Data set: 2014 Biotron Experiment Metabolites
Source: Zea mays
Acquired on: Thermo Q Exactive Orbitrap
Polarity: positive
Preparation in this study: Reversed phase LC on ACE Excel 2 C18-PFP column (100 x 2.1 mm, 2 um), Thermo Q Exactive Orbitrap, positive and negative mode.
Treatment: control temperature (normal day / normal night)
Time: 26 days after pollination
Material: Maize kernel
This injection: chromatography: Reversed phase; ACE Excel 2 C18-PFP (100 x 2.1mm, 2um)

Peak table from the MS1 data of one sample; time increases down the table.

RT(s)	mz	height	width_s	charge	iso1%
342	81.5082	9.1e4	207	-	-
343	126.9901	1.2e5	288	-	-
346	127.0755	8.3e4	4	-	-
346	81.5213	5.7e5	7	-	-
346	79.5203	2.1e5	31	-	-
346	139.9636	1.9e5	301	-	-
346	81.0151	1.0e5	25	-	-
348	100.0334	3.7e5	9	-	-
348	157.9742	1.9e5	293	-	-
348	88.5256	1.6e5	28	-	-
348	102.0213	1.0e5	209	-	-
348	90.0204	9.4e4	26	-	-
348	108.5370	8.8e4	2	-	-
348	128.0197	5.0e5	284	-	-
348	110.0093	8.2e4	53	-	-
349	70.0133	8.3e5	7	-	-
349	142.9621	8.7e4	298	-	-
349	93.0160	1.7e5	25	-	-
350	81.5212	7.6e5	3	-	-
350	186.9813	3.1e5	311	-	-
351	223.9883	2.7e5	665	-	-
351	122.0196	1.0e6	56	-	-
351	70.0133	9.0e5	3	-	-
351	184.9858	8.8e5	309	-	-
351	140.9619	8.2e4	297	-	-
352	124.0154	5.4e5	34	-	-
353	81.5212	9.9e5	4	-	-
354	70.0131	7.8e5	1	-	-
355	136.0621	1.8e5	16	-	-
355	290.0860	4.4e5	6	1	12
356	195.9684	2.3e5	54	-	-
357	120.0241	3.4e5	52	-	-
357	101.5283	1.7e5	50	-	-
357	128.9512	8.5e4	112	-	-
358	148.0187	1.6e5	68	-	-
358	223.9634	9.6e4	58	-	-
358	122.5476	8.0e5	1	-	-
359	70.0133	9.1e5	5	-	-
359	186.9565	9.9e5	94	-	-
359	129.9795	8.5e4	333	-	-
360	88.5256	9.8e4	10	-	-
361	130.0083	2.0e5	75	-	-
362	70.0132	9.9e5	4	-	-
362	176.9720	7.7e5	255	1	3
362	279.9246	1.4e5	42	-	-
362	176.0135	9.4e4	68	-	-
362	124.0396	8.8e4	9	-	-
362	167.9773	5.9e5	62	-	-
362	138.9863	3.2e5	66	-	-
363	126.9899	9.8e4	3	-	-
363	150.0144	1.5e6	67	-	-
363	137.9873	3.8e5	77	-	-
363	199.9963	2.6e5	100	-	-
363	156.9664	1.7e5	109	-	-
363	110.5222	1.0e5	5	-	-
364	141.9781	6.6e5	58	-	-
364	140.9821	2.6e5	74	-	-
364	70.0133	9.7e5	5	-	-
365	104.5239	2.1e5	55	-	-
365	123.0556	9.3e4	4	-	-
365	217.9596	1.7e5	55	-	-
365	110.5223	1.2e5	3	-	-
366	100.0335	4.5e5	65	-	-
366	204.9670	1.2e5	78	-	-
366	245.0998	8.4e4	5	-	-
366	126.9900	9.5e4	4	-	-
366	119.0015	2.9e5	58	-	-
366	180.9900	1.9e5	75	-	-
367	79.5203	1.2e5	9	-	-
367	110.5213	1.1e5	2	-	-
367	146.9820	8.7e4	62	-	-
369	116.0024	1.2e5	89	-	-
370	70.0133	9.5e5	5	-	-
370	151.0355	3.1e5	293	-	-
371	110.5223	2.2e5	6	-	-
372	82.5379	5.5e5	101	-	-
372	89.5074	2.5e5	10	-	-
373	229.1547	3.7e5	30	1	12
373	89.1082	1.1e5	51	-	-
374	70.0130	8.1e5	1	-	-
374	113.9642	6.9e5	93	-	-
374	158.0030	4.4e5	85	-	-
374	132.0038	4.0e5	126	-	-
374	211.5433	1.1e5	4	-	-
375	110.5223	2.3e5	2	-	-
375	126.9900	1.0e5	37	-	-
376	137.0461	2.5e5	4	-	-
376	269.0884	1.4e5	4	-	-
376	235.9623	1.1e5	124	-	-
377	70.0133	8.9e5	3	-	-
377	124.0397	8.9e4	89	-	-
377	83.0383	8.2e4	54	-	-
378	100.5107	2.6e5	70	-	-
378	110.5223	3.0e5	4	-	-
379	131.9746	2.4e5	73	-	-
379	193.9891	1.3e5	137	-	-
379	172.9566	1.1e5	138	-	-
380	81.5185	1.1e5	11	-	-
380	155.9872	8.5e4	33	-	-
381	241.1545	2.5e5	17	-	-
381	333.5692	2.4e5	9	2	28
381	220.1179	9.8e4	5	-	-
381	279.1013	8.9e4	4	-	-
381	110.5223	3.5e5	3	-	-
381	73.0657	1.9e5	9	-	-
382	83.5366	9.3e4	57	-	-
383	284.0988	1.3e6	3	1	9
383	152.0570	4.1e5	4	-	-
383	188.5494	1.9e5	3	2	12
383	306.0806	1.3e5	4	-	-
383	110.5223	3.5e5	2	-	-
383	319.0997	1.0e5	3	-	-
384	70.0132	7.3e5	1	-	-
384	102.0620	8.3e4	2	-	-
386	173.0786	1.3e5	17	-	-
387	102.1281	1.1e5	25	-	-
387	110.5223	5.0e5	6	-	-
388	70.0133	7.7e5	6	-	-
388	91.0252	1.8e5	63	-	-
388	110.0718	9.4e4	104	-	-
388	102.0610	9.0e4	3	-	-
389	89.5074	6.5e5	15	-	-
390	90.5074	1.1e5	14	-	-
390	123.0491	1.1e5	12	-	-
391	110.5223	5.3e5	3	-	-
391	176.1396	1.2e5	35	-	-
392	70.0133	8.2e5	10	-	-
392	146.1179	3.0e5	7	-	-
392	124.0374	1.3e5	35	-	-
392	94.5462	9.8e4	14	-	-
393	89.5074	6.9e5	3	-	-
393	91.0282	1.2e6	74	-	-
393	219.0798	8.7e4	6	-	-
394	110.5223	5.6e5	3	-	-
394	98.0143	1.9e5	132	-	-
395	90.5075	1.2e5	9	-	-
395	464.0821	1.7e5	4	1	18
396	405.1203	8.3e4	5	2	41
396	102.0618	1.2e5	8	-	-
396	110.5223	5.7e5	2	-	-
397	92.5229	4.3e5	150	-	-
397	540.1433	1.2e5	3	-	-
397	164.0741	1.1e5	6	-	-
397	322.0899	8.5e4	4	-	-
398	138.0553	1.6e5	5	-	-
398	123.0809	1.5e5	31	-	-
398	110.5223	5.5e5	3	-	-
398	538.1270	3.2e5	4	1	23
398	288.5410	1.8e5	3	2	24
399	204.0869	3.3e5	12	-	-
399	102.0457	1.5e5	13	-	-
400	70.0132	7.0e5	3	-	-
400	265.0912	1.2e5	4	-	-
401	226.0686	1.0e5	10	-	-
402	186.0764	9.3e4	26	-	-
403	232.1180	1.3e5	5	-	-
404	89.5074	8.2e5	11	-	-
404	99.0145	3.1e5	135	-	-
405	79.0187	8.1e5	9	-	-
405	143.0398	3.2e5	123	-	-
405	162.9985	1.5e6	129	1	4
405	220.1180	9.1e5	3	1	10
405	242.1001	2.1e5	3	-	-
405	203.1393	1.1e5	10	-	-
405	160.0578	9.1e4	6	-	-
405	170.5628	2.1e5	4	2	15
406	112.0761	1.9e5	9	-	-
406	150.0496	1.6e5	4	-	-
406	180.0633	6.3e5	9	1	6
406	163.9981	1.3e5	115	-	-
406	139.5444	3.8e5	8	-	-
407	70.0132	7.5e5	6	-	-
407	216.0995	2.9e5	16	-	-
407	123.0492	2.0e5	16	-	-
407	91.5245	1.3e5	144	-	-
407	89.5074	8.9e5	4	-	-
407	233.6238	1.7e5	4	-	-
408	102.0549	9.1e4	3	-	-
409	102.0611	1.6e5	13	-	-
409	162.0023	1.4e5	120	-	-
410	89.5074	9.1e5	2	-	-
410	194.1179	7.2e5	50	-	-
410	123.0491	2.3e5	3	-	-
411	210.1126	1.4e5	19	-	-
411	126.0553	1.2e5	78	-	-
411	165.1137	1.0e5	19	-	-
411	183.9891	9.7e4	29	-	-
411	123.0491	2.3e5	2	-	-
412	79.0187	6.4e5	29	-	-
412	195.1231	1.9e5	12	-	-
412	97.5151	3.1e5	146	-	-
413	89.5073	9.5e5	3	-	-
413	217.1049	5.7e5	13	1	10
413	240.1805	3.8e5	12	1	12
414	70.0132	6.7e5	2	-	-
414	77.9993	1.2e5	103	-	-
414	91.0252	1.6e5	9	-	-
415	190.9930	5.7e5	131	-	-
415	164.9942	2.9e5	123	-	-
415	100.0293	1.7e5	113	1	12
